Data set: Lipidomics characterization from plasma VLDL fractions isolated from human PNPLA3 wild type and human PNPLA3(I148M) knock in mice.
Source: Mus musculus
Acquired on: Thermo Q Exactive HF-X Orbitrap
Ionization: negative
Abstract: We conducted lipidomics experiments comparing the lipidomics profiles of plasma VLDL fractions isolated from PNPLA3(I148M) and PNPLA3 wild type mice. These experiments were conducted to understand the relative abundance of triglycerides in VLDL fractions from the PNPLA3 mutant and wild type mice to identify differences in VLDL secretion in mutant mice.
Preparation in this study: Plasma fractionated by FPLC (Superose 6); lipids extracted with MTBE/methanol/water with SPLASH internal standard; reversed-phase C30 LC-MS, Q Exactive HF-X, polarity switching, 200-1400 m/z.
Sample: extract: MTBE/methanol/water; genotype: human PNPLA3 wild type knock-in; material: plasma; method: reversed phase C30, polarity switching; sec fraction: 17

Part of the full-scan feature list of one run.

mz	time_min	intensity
202.918	12.04	5.5e4
243.061	12.06	8.1e4
287.069	12.06	7.6e4
231.048	12.06	6.4e4
369.103	12.06	6.1e4
720.591	12.07	1.7e5
812.629	12.07	1.2e5
732.626	12.07	1.1e5
312.911	12.07	9.6e4
640.811	12.07	8.1e4
230.042	12.10	7.6e4
634.883	12.10	5.6e4
224.959	12.12	1.3e5
300.082	12.12	7.4e4
200.919	12.12	6.4e4
756.946	12.12	6.1e4
576.883	12.12	5.9e4
726.645	12.13	1.3e5
843.594	12.13	1.2e5
304.914	12.13	7.9e4
838.949	12.14	9.1e4
212.965	12.14	7.5e4
344.091	12.14	5.7e4
636.878	12.14	5.6e4
721.587	12.16	1.5e5
652.830	12.16	8.7e4
540.924	12.16	6.3e4
548.948	12.16	6.3e4
229.108	12.16	5.6e4
840.947	12.17	6.9e4
222.000	12.17	6.8e4
610.843	12.19	8.1e4
358.899	12.20	1.2e5
280.090	12.20	9.6e4
918.550	12.20	9.1e4
414.125	12.20	7.3e4
688.788	12.20	5.8e4
262.990	12.22	1.2e5
248.831	12.22	1.2e5
239.067	12.22	7.9e4
203.060	12.22	6.6e4
411.385	12.23	9.0e4
616.870	12.23	5.8e4
590.833	12.25	2.1e5
267.068	12.25	1.3e5
538.837	12.25	9.9e4
467.448	12.25	9.5e4
699.619	12.25	9.0e4
460.892	12.26	2.3e5
499.436	12.26	1.9e5
566.893	12.26	1.6e5
342.053	12.26	1.5e5
602.852	12.26	1.4e5
876.578	12.26	1.3e5
250.160	12.26	1.1e5
498.971	12.26	1.0e5
690.956	12.26	1.0e5
598.858	12.26	9.1e4
701.586	12.26	8.9e4
488.862	12.26	8.8e4
556.501	12.26	8.4e4
250.981	12.26	7.7e4
250.965	12.26	7.2e4
548.883	12.28	2.2e5
299.919	12.28	1.2e5
483.961	12.28	1.0e5
524.908	12.28	8.9e4
488.949	12.28	8.1e4
515.926	12.28	6.7e4
468.922	12.28	6.5e4
530.935	12.29	1.7e5
474.933	12.29	1.4e5
462.889	12.29	9.6e4
568.829	12.29	7.0e4
473.940	12.29	6.7e4
572.822	12.31	2.2e5
785.649	12.31	1.5e5
358.086	12.31	1.4e5
413.091	12.31	1.2e5
407.169	12.31	1.0e5
450.994	12.31	6.0e4
534.867	12.32	2.1e5
542.831	12.32	1.7e5
722.618	12.32	1.5e5
555.499	12.32	1.3e5
576.817	12.32	1.3e5
427.972	12.32	1.2e5
558.869	12.32	1.2e5
238.008	12.32	1.2e5
918.615	12.32	1.1e5
592.830	12.32	8.5e4
287.099	12.32	7.8e4
227.982	12.32	7.7e4
500.440	12.32	7.0e4
472.911	12.34	2.2e5
527.467	12.34	2.0e5
504.876	12.34	1.9e5
574.820	12.34	1.8e5
570.825	12.34	1.8e5
503.907	12.34	1.6e5
